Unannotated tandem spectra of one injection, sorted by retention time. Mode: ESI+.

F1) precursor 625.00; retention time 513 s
88.0761 40
101.0605 40
117.0914 39
123.0812 36
175.1356 39
200.2014 291
201.0469 36
201.2049 41
279.0938 37
305.1094 43
311.1281 74
314.2845 79
316.3000 52
328.3004 88
335.2202 56
340.3005 39
391.2458 43
405.2595 36
447.2721 40
469.3136 60
547.3452 449
548.3488 115
549.3457 40
591.3693 49
593.3848 37
621.4186 999
622.4224 308
623.4227 81

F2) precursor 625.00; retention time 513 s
88.0761 104
102.0917 98
117.0920 41
123.0812 42
175.1348 41
200.2016 814
201.0471 44
201.2048 117
305.1102 42
311.1274 61
314.2851 111
316.3003 54
328.2999 90
335.2203 66
340.3006 45
347.2204 49
391.2451 54
447.2707 43
449.2862 41
469.3126 57
547.3455 547
548.3487 144
549.3457 52
591.3702 61
593.3820 45
621.4188 999
622.4223 310
623.4205 82

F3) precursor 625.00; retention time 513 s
88.0763 156
101.0604 31
102.0919 130
116.1071 46
123.0814 34
200.2015 999
201.0477 33
201.2047 160
279.0942 31
311.1267 35
314.2850 78
316.3000 40
328.3007 67
335.2196 47
343.2249 33
347.2205 46
389.2310 32
391.2452 37
429.1899 37
447.2728 35
505.3103 31
547.3456 417
548.3485 109
549.3461 36
591.3697 47
621.4186 655
622.4228 200
623.4221 47

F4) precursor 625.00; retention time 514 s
88.0761 169
95.0861 24
101.0606 25
102.0918 146
116.1074 55
123.0809 24
200.2017 999
201.0476 25
201.2048 166
279.0950 24
314.2852 56
316.2997 33
328.3002 52
335.2193 36
343.2246 77
347.2204 44
391.2460 27
423.1997 26
429.1906 39
447.2701 25
462.2849 24
547.3454 348
548.3481 93
549.3467 32
591.3698 38
621.4187 467
622.4218 143
623.4224 35

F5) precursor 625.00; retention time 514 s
88.0760 170
102.0916 149
109.1018 26
116.1076 55
200.2018 999
201.2046 170
314.2846 38
316.3000 35
328.3008 51
330.3245 27
335.2195 30
343.2250 190
344.2282 41
347.2199 45
358.2354 42
391.2457 28
423.1999 42
429.1896 41
447.2736 28
462.2827 34
463.2899 29
547.3455 337
548.3481 91
549.3470 29
591.3708 36
621.4183 389
622.4216 124
623.4213 29

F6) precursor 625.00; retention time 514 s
88.0761 168
102.0918 146
109.1015 27
116.1075 53
121.1017 26
200.2020 999
201.0470 27
201.2050 164
279.0945 26
314.2857 36
316.3008 36
328.3005 52
330.3317 39
335.2192 28
343.2252 373
344.2286 77
347.2201 43
358.2361 70
423.2000 56
429.1910 34
447.2723 26
462.2844 35
547.3454 340
548.3491 91
549.3458 32
591.3723 37
621.4187 342
622.4227 105

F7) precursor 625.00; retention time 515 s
88.0761 153
102.0917 135
107.0861 37
109.1015 37
116.1071 49
121.1019 34
123.0810 33
200.2014 999
201.2046 149
314.2845 38
316.3001 46
328.3002 61
330.3328 64
339.1927 41
343.2246 712
344.2278 149
347.2192 53
358.2355 113
423.1997 89
429.1898 34
447.2706 33
462.2828 40
547.3452 402
548.3485 106
549.3461 37
591.3688 46
621.4184 380
622.4219 118

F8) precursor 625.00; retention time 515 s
88.0760 105
102.0917 93
105.0702 44
107.0855 43
109.1019 49
121.1009 44
123.0810 42
200.2014 783
201.2046 104
305.2087 42
316.3001 64
317.2108 40
328.3002 75
330.3344 76
339.1935 60
343.2247 999
344.2281 208
347.2201 55
358.2357 126
359.2319 43
361.2352 41
423.1996 96
547.3450 434
548.3480 112
549.3462 47
591.3684 53
621.4182 389
622.4216 124

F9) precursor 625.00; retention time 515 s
88.0763 53
102.0920 48
105.0699 46
107.0858 46
109.1014 50
121.1016 50
123.0812 46
200.2016 399
201.2047 44
305.2094 47
316.3009 66
317.2124 53
328.3003 76
339.1933 73
343.2249 999
344.2284 200
347.2204 49
358.2359 99
361.2355 43
403.2453 46
423.1998 80
513.3381 51
547.3453 396
548.3487 109
549.3455 44
591.3690 49
621.4186 361
622.4227 108

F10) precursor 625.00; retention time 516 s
105.0699 57
107.0860 56
109.1015 61
121.1011 54
123.0814 54
200.2017 193
314.2849 49
316.3001 67
317.2119 72
328.3002 93
339.1931 79
340.3009 50
343.1317 72
343.2247 999
344.2279 195
347.2198 49
358.2361 69
361.2357 49
403.2458 60
423.2011 65
496.2647 64
513.3389 72
547.3454 431
548.3485 108
549.3479 48
591.3701 60
621.4183 369
622.4222 109

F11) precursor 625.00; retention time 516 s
105.0703 83
107.0853 78
109.1013 78
121.1011 75
123.0804 68
200.2012 99
201.0469 62
271.2058 68
316.2998 84
317.2111 96
328.3002 137
330.3192 91
337.1150 87
339.1920 115
340.2993 72
343.1315 149
343.2242 999
344.2274 206
347.2181 64
403.2455 73
433.2572 78
496.2637 98
513.3383 97
547.3441 488
548.3475 125
591.3701 79
621.4169 436
622.4203 131

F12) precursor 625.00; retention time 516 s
105.0703 115
107.0861 99
109.1017 116
121.1013 106
123.0811 104
201.0469 96
316.2998 130
317.2109 103
328.2999 216
330.3164 138
337.1151 185
339.1920 118
340.3011 105
342.3159 99
343.1319 283
343.2246 999
344.2280 193
347.2200 106
403.2452 103
433.2587 109
496.2638 117
513.3376 101
547.3446 579
548.3483 155
581.2261 104
591.3658 100
621.4180 559
622.4209 162

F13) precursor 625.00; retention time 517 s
105.0703 185
109.1014 156
121.1015 179
123.0808 164
135.0810 198
201.0474 166
316.3000 194
328.2996 352
330.3160 222
337.1147 323
340.3004 172
342.3156 166
343.1318 512
343.2243 999
344.2286 199
347.2203 198
378.1425 147
389.2316 148
391.2462 153
403.2458 150
429.1904 156
433.2588 178
518.2788 176
547.3442 799
548.3485 204
581.2249 161
621.4174 823
622.4208 246

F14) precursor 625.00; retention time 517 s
105.0701 259
109.1012 226
121.1017 216
123.0807 230
135.0805 359
201.0471 262
279.0939 231
316.3006 287
328.3001 507
330.3153 269
335.2196 211
337.1149 460
340.3007 245
342.3159 216
343.1316 795
343.2248 768
345.1894 242
347.2196 271
429.1912 243
433.2563 207
447.2710 217
518.2782 424
519.2896 224
547.3438 881
548.3475 240
581.2249 226
621.4173 999
622.4216 274

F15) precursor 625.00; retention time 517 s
105.0704 334
109.1017 243
119.0862 230
121.1011 241
123.0807 251
135.0809 529
201.0473 256
242.2846 620
279.0943 271
316.2997 307
328.3000 510
330.3156 286
337.1152 498
340.2996 276
342.3155 281
343.1319 960
343.2246 406
345.1884 374
347.2188 320
447.2707 238
449.2865 237
505.3113 235
518.2773 512
518.7781 237
519.2877 248
547.3436 818
621.4176 999
622.4223 295

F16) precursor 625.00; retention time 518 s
91.0550 173
95.0862 210
105.0702 237
109.1018 213
121.1015 191
123.0810 195
135.0808 354
201.0475 215
242.2845 999
279.0939 221
316.3000 209
328.2999 366
330.3154 173
337.1151 323
339.2482 403
340.3003 210
343.1316 832
345.1890 238
347.2189 220
355.2162 371
361.2348 204
389.2333 176
391.2461 184
447.2740 184
518.2780 324
547.3439 497
621.4160 637
622.4205 179

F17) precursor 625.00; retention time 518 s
91.0548 170
95.0858 171
105.0704 225
107.0858 152
109.1019 179
121.1014 158
123.0813 155
133.0987 166
135.0810 199
201.0476 178
242.2848 999
279.0943 161
316.3007 192
328.3001 298
337.1155 211
337.2055 181
339.2498 722
340.3000 162
343.1314 756
347.2197 168
355.2160 562
359.2382 243
361.2340 233
447.2715 167
518.2782 171
540.2906 172
547.3407 328
621.4175 447

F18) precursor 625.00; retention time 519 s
91.0547 181
95.0860 194
105.0701 224
109.1014 181
119.0856 163
121.1018 156
123.0807 153
201.0473 182
242.2846 883
279.0936 149
316.3008 164
328.3004 289
337.1142 182
337.2047 229
339.2494 999
340.2514 186
340.2995 152
343.1317 907
344.1351 146
355.2156 792
359.2384 407
361.2334 300
373.1902 176
447.2741 155
540.2902 243
547.3412 272
619.4017 155
621.4166 387

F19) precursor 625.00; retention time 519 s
91.0543 158
95.0861 179
105.0704 219
109.1014 171
119.0857 158
121.1014 154
123.0809 148
133.1000 150
201.0473 143
242.2846 525
316.3000 149
328.3004 242
337.1158 166
337.2050 253
339.2498 999
340.2528 187
340.3003 160
343.1316 809
355.2154 765
359.2397 490
361.2339 299
373.1907 172
449.2863 142
540.2906 258
547.3387 197
557.3634 141
619.3961 179
621.4147 307

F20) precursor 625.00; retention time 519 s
91.0548 212
95.0857 207
105.0703 261
109.1018 192
119.0861 160
123.0817 166
201.0471 171
242.2846 354
279.0942 164
305.2097 161
328.3001 305
337.1157 236
337.2050 241
339.2495 999
340.2509 167
343.1313 928
355.2159 777
359.2392 701
361.2345 320
373.1894 180
423.2010 166
452.2376 210
511.2537 188
540.2899 264
547.3376 201
557.3636 169
619.3994 218
621.4155 337

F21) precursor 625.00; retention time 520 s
91.0544 195
95.0860 202
105.0703 265
109.1016 192
121.1012 175
123.0806 193
144.1383 184
201.0480 209
242.2843 211
305.2092 192
316.3002 192
328.3002 345
337.1148 270
337.2056 183
339.2492 783
340.2995 193
342.3163 185
343.1314 999
355.2158 654
359.2387 694
361.2341 270
423.1992 190
452.2386 204
511.2520 338
540.2908 204
562.3044 217
619.3997 258
621.4156 349

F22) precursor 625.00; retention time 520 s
91.0545 193
105.0703 304
109.1018 202
121.1016 185
123.0804 205
144.1387 376
201.0470 192
279.0941 223
305.2106 206
316.3008 201
323.1252 240
328.3007 398
330.3154 203
337.1148 366
339.2494 445
340.3015 234
342.3161 215
343.1317 999
355.2160 420
359.2385 625
361.2338 226
387.2693 203
423.1990 211
447.2730 190
511.2526 521
562.3054 340
619.4001 345
621.4154 378

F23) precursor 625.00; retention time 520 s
91.0546 200
105.0702 281
109.1013 208
123.0808 210
135.0811 201
144.1387 467
201.0474 234
279.0946 249
282.2233 205
305.2096 223
316.3005 209
323.1239 296
328.3006 422
337.1150 392
339.2489 210
340.3024 255
342.3156 259
343.1315 999
359.2385 417
361.2331 240
387.2687 250
423.1998 260
474.2503 311
511.2524 643
562.3040 451
562.8050 210
619.3983 362
621.4146 431

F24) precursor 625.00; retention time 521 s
105.0702 331
109.1015 227
123.0806 238
144.1387 505
201.0470 279
279.0948 240
282.2230 257
305.2089 213
316.3003 240
323.1248 267
328.3000 473
330.3158 224
337.1152 472
340.3017 281
342.3158 268
343.1317 999
359.2377 264
361.2339 260
387.2697 301
391.2464 220
423.1990 285
447.2714 223
474.2521 545
474.7523 228
511.2517 784
562.3042 478
619.3990 421
621.4162 418

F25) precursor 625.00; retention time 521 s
105.0708 410
109.1018 258
121.1008 262
123.0813 293
144.1380 432
201.0477 310
279.0956 310
282.2223 318
316.3006 300
317.2097 262
328.2998 582
337.1149 508
340.3014 334
342.3159 352
343.1317 999
361.2357 342
387.2686 407
391.2458 266
423.1995 315
447.2728 272
449.2850 260
474.2515 711
474.7523 317
511.2516 990
562.3053 364
584.3168 362
619.3983 562
621.4156 516

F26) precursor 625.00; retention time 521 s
105.0703 484
123.0807 300
201.0478 323
279.0939 315
282.2218 382
316.3006 305
317.2087 287
328.3003 607
330.3156 277
337.1147 502
340.3009 333
342.3167 391
343.1324 802
361.2356 297
387.2700 485
419.2768 268
423.1993 294
447.2744 265
474.2522 736
474.7538 322
496.2661 319
505.3113 269
511.2520 999
512.2569 265
584.3159 590
584.8176 292
619.3995 567
621.4154 570

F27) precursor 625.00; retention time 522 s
95.0858 257
105.0704 450
119.0858 296
123.0815 306
201.0467 286
279.0939 279
282.2223 343
299.2201 255
316.3008 300
317.2101 335
328.3000 576
330.3152 258
337.1148 402
340.3011 275
342.3154 328
343.1315 656
387.2705 523
447.2729 279
474.2529 407
491.2985 289
496.2644 601
496.7662 276
511.2519 999
529.2434 249
584.3162 626
584.8185 331
619.4006 539
621.4154 539

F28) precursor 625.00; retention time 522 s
105.0701 483
119.0858 290
123.0804 284
201.0468 309
279.0944 319
282.2216 374
298.3471 556
299.2195 406
316.3002 323
317.2083 334
328.2998 556
337.1145 328
340.2998 300
342.3166 323
343.1315 476
387.2698 585
405.2589 261
447.2739 303
449.2856 272
496.2635 999
496.7659 450
511.2512 902
547.3344 262
584.3168 535
584.8170 276
606.3291 265
619.3992 513
621.4160 565

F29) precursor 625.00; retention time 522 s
105.0702 316
121.1014 180
123.0805 189
201.0472 203
279.0938 231
282.2221 269
298.3476 999
299.2195 391
299.3510 193
316.2993 207
317.2091 247
328.2996 375
330.3156 195
340.2996 199
342.3157 240
343.1313 228
387.2697 455
391.2469 178
447.2698 196
449.2849 183
496.2639 808
496.7652 379
511.2523 620
584.3173 229
601.3897 172
606.3300 308
619.3987 339
621.4158 347

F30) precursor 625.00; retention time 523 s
105.0701 190
119.0857 121
123.0805 124
201.0470 147
279.0939 137
282.2221 193
298.3474 999
299.2201 322
299.3511 196
316.2999 127
317.2096 196
328.3001 263
330.3157 140
340.3007 135
342.3161 173
343.1313 122
387.2693 336
405.2587 118
447.2724 145
449.2885 121
496.2639 475
496.7657 229
511.2528 432
518.2775 174
606.3296 267
606.8310 147
619.4000 208
621.4141 222

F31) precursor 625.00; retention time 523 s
105.0698 203
109.1017 138
123.0808 140
201.0469 165
279.0939 143
282.2216 196
298.3473 999
299.2193 293
299.3501 202
316.2997 140
317.2081 229
328.3002 257
330.3140 144
340.2999 131
342.3152 176
387.2698 314
405.2596 134
447.2731 156
496.2634 322
496.7660 147
511.2519 444
518.2772 334
518.7772 146
519.2878 150
529.2426 129
606.3291 238
619.3993 213
621.4147 209

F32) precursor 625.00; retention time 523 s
105.0703 303
112.1132 193
123.0809 196
201.0463 217
279.0949 219
282.2224 288
298.3470 999
299.2195 313
299.3514 183
316.3002 198
317.2095 339
328.2997 382
330.3158 207
340.2992 207
342.3150 307
387.2699 417
405.2604 204
447.2719 220
491.2994 192
496.2644 277
511.2518 712
518.2777 886
518.7779 399
519.2858 275
529.2423 191
606.3304 280
619.3992 263
621.4148 272

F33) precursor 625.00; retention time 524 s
105.0706 299
109.1017 199
192.1388 249
201.0471 227
279.0949 218
282.2218 258
298.3473 486
299.2198 217
304.3004 213
316.3001 194
317.2093 366
328.3004 365
330.3155 203
340.3003 204
342.3157 320
345.3266 367
387.2698 348
391.2466 181
405.2606 182
419.2750 187
447.2725 194
511.2525 659
518.2775 999
518.7794 534
519.2842 286
529.2430 221
619.3978 245
621.4158 261

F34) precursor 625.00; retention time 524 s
105.0702 306
135.0808 206
164.1077 350
192.1389 579
201.0467 230
279.0941 218
282.2219 291
298.3467 211
304.2995 387
316.3007 206
317.2094 436
328.3003 397
330.3152 240
340.3001 215
342.3155 401
345.3268 592
387.2695 336
419.2734 210
447.2722 209
511.2513 627
518.2771 999
518.7787 480
519.2847 280
529.2413 266
540.2900 277
545.3247 224
619.3984 262
621.4161 241

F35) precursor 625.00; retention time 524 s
105.0706 377
123.0814 262
135.0814 330
164.1076 673
192.1387 999
201.0472 261
279.0945 298
282.2230 295
304.3005 623
317.2088 553
328.3005 468
330.3155 272
340.3001 278
342.3161 505
345.3271 729
387.2719 316
389.2359 267
419.2739 261
447.2745 332
511.2532 594
518.2775 846
518.7792 404
519.2882 287
540.2903 653
540.7919 320
541.1853 335
619.4015 258
621.4167 272

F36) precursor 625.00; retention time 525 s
81.0703 250
84.9604 490
91.0548 294
95.0860 322
105.0705 389
107.0860 293
109.1016 323
112.1132 228
123.0810 238
135.0806 346
164.1075 676
187.1125 231
192.1394 999
279.0960 266
282.2237 246
290.2122 263
304.3013 511
317.2102 530
328.3016 402
330.3178 273
342.3174 433
345.3279 462
511.2552 325
518.2803 450
540.2920 944
540.7934 563
541.1852 324
541.2948 248

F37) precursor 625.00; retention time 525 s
105.0701 261
107.0858 188
109.1018 215
135.0807 281
164.1073 477
187.1119 589
192.1384 621
201.0471 218
242.2481 197
279.0936 221
282.2218 200
290.2107 188
304.2999 289
315.1955 238
317.2094 420
328.3008 316
330.3160 205
340.3005 208
342.3153 322
345.3270 200
353.1381 218
505.3107 199
511.2521 230
540.2913 999
540.7916 497
541.1837 321
541.2953 225
545.3292 196

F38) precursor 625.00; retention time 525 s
91.0550 133
105.0698 170
107.0858 132
123.0810 129
135.0814 185
164.1072 241
187.1123 999
188.1147 147
192.1389 295
201.0473 181
242.2483 156
279.0940 180
315.1962 398
316.3009 143
317.2094 296
328.3007 226
330.3156 143
340.3008 154
342.3155 238
353.1382 296
447.2731 140
511.2529 203
540.2903 630
540.7914 335
541.1849 153
541.2938 167
545.3218 168
562.3054 199

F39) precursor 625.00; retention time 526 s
105.0706 89
123.0809 76
135.0812 80
187.1123 999
188.1143 154
192.1387 76
199.1115 78
201.0470 91
213.1281 86
269.1921 74
279.0940 85
315.1962 367
316.2014 74
316.3000 75
317.2094 134
328.3004 114
330.3152 79
342.3154 99
343.1324 85
347.1206 73
353.1375 268
447.2731 78
511.2539 108
540.2913 235
540.7909 113
545.3318 73
562.3041 190
562.8065 107

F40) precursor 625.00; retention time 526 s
105.0706 67
109.1018 55
123.0811 62
171.0804 65
187.1123 999
188.1151 136
199.1120 84
201.0470 63
213.1275 76
227.1433 55
269.1912 68
279.0936 57
315.1957 377
316.1996 78
317.2091 87
328.3004 91
330.3158 54
337.1156 57
340.3011 54
342.3154 74
343.1313 90
347.1212 61
353.1381 237
511.2531 92
540.2906 88
562.3039 188
562.8049 110
563.3081 59

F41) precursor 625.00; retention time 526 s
105.0702 63
109.1014 56
145.0653 55
171.0815 68
187.1122 999
188.1152 141
199.1121 78
201.0473 57
213.1275 81
227.1427 65
269.1918 70
279.0938 57
315.1966 396
316.2003 82
316.3014 56
317.2088 69
328.3009 78
337.1156 79
340.3000 56
342.3161 72
343.1327 136
347.1206 65
353.1378 245
395.2411 62
511.2534 91
562.3044 222
562.8054 113
563.3128 73

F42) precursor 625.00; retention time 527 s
105.0707 73
109.1017 63
171.0815 67
187.1122 999
188.1146 135
199.1118 75
201.0477 65
213.1279 72
227.1435 69
269.1916 74
279.0950 68
315.1961 390
316.1994 78
328.3009 88
330.3150 63
337.1159 123
340.3011 81
342.3156 85
343.1318 195
343.2387 104
347.1209 74
353.1383 249
395.2413 103
511.2531 81
562.3036 213
562.8055 121
563.3101 71
584.3174 76

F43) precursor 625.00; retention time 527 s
105.0706 164
109.1015 139
121.1017 149
123.0815 151
176.1078 170
187.1121 999
188.1148 143
201.0470 204
279.0938 227
282.2224 175
315.1962 389
316.2997 158
328.3006 246
330.3152 161
337.1148 388
340.3009 178
342.3160 239
343.1322 518
343.2429 513
353.1374 286
395.2406 174
419.2751 139
447.2722 140
511.2532 139
562.3036 247
584.3168 490
584.8184 278
585.3198 154

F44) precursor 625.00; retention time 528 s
91.0546 199
105.0700 210
109.1017 203
123.0807 204
176.1083 258
187.1122 572
201.0470 267
279.0943 259
282.2227 232
314.2856 174
315.1964 261
316.3004 201
328.3000 309
330.3161 230
337.1151 562
340.3007 220
342.3154 330
343.1321 699
343.2444 999
344.2497 175
353.1381 239
417.2645 199
433.2589 184
449.2863 172
562.3047 216
584.3165 749
584.8173 417
585.3210 225

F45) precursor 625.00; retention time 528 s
91.0547 159
105.0705 185
109.1014 155
121.1012 155
123.0808 191
176.1080 199
187.1122 202
201.0475 222
279.0937 216
282.2220 219
304.2998 175
328.3002 275
330.3159 186
337.1147 432
340.3004 191
342.3156 285
343.1322 560
343.2450 999
344.2483 177
389.2295 163
447.2724 157
505.3136 167
511.2549 163
520.3207 170
584.3163 559
584.8185 341
585.3204 161
606.3304 271

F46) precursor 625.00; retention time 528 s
109.1021 176
121.1014 177
123.0814 179
201.0469 238
279.0941 236
282.2216 227
304.3003 262
316.3011 174
328.3002 303
330.3157 220
337.1150 389
340.3014 199
342.3159 300
343.1323 524
343.2451 999
344.2491 187
419.2753 172
447.2740 196
449.2878 176
505.3122 200
511.2523 211
520.3211 181
549.3385 173
584.3171 427
584.8181 227
606.3290 470
606.8314 275
607.3359 183

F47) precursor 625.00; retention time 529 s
105.0704 238
109.1015 235
123.0811 230
201.0470 342
279.0943 286
282.2220 305
304.3008 347
316.3008 244
328.3008 380
330.3162 310
337.1147 453
340.3000 301
342.3165 453
343.1329 599
343.2449 999
349.2356 228
389.2329 218
391.2464 221
405.2632 265
447.2693 265
461.2871 238
505.3159 278
511.2530 420
549.3402 249
584.3154 274
606.3301 800
606.8314 424
607.3326 250

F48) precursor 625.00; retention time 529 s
91.0549 328
109.1013 303
119.0855 335
123.0814 335
201.0470 429
265.1084 311
279.0943 439
282.2220 423
304.3007 453
316.3005 321
328.2997 611
330.3162 464
337.1153 500
340.3009 425
342.3156 610
343.1318 584
343.2447 927
349.2363 595
405.2621 386
447.2704 340
461.2849 312
505.3163 330
511.2521 747
549.3395 370
606.3290 999
606.8323 583
607.3335 353
619.3663 311

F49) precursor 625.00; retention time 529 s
109.1018 342
119.0860 480
121.1016 344
123.0808 341
201.0466 402
265.1082 423
279.0940 361
282.2213 417
304.3004 341
316.3002 347
327.1575 433
328.3004 714
330.3164 498
337.1154 333
340.3006 458
342.3163 676
343.1327 493
343.2440 592
349.2354 818
405.2610 544
419.2770 355
447.2722 353
449.2860 347
505.3148 455
511.2524 999
549.3393 382
606.3301 857
606.8314 421

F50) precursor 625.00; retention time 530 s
105.0702 264
109.1018 286
119.0856 453
123.0804 292
128.0621 279
201.0476 314
207.0657 275
265.1077 413
279.0942 342
282.2215 284
316.3007 281
327.1575 556
328.3005 611
330.3163 402
340.3008 367
342.3156 547
343.1328 319
343.2451 321
349.2346 769
391.2449 284
405.2604 471
414.2616 322
447.2702 341
449.2896 265
491.2957 269
511.2525 999
549.3407 310
606.3309 446

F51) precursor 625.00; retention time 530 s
109.1018 318
119.0855 480
121.1011 294
123.0809 292
128.0629 379
143.0857 311
201.0471 341
207.0665 347
265.1078 536
279.0938 383
282.2227 289
316.3012 285
327.1574 793
328.3007 663
330.3166 415
340.3002 331
342.3159 507
349.2354 915
405.2621 565
414.2611 461
417.2624 278
419.2767 277
447.2721 356
461.2887 339
505.3140 344
511.2517 999
549.3428 344
564.3459 284

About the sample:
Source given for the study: cover crops
Setting: hydroponic
Method: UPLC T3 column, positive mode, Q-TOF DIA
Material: root exudate
Study: CoverCrop RootExudates LCMS/MS DIA
Accession: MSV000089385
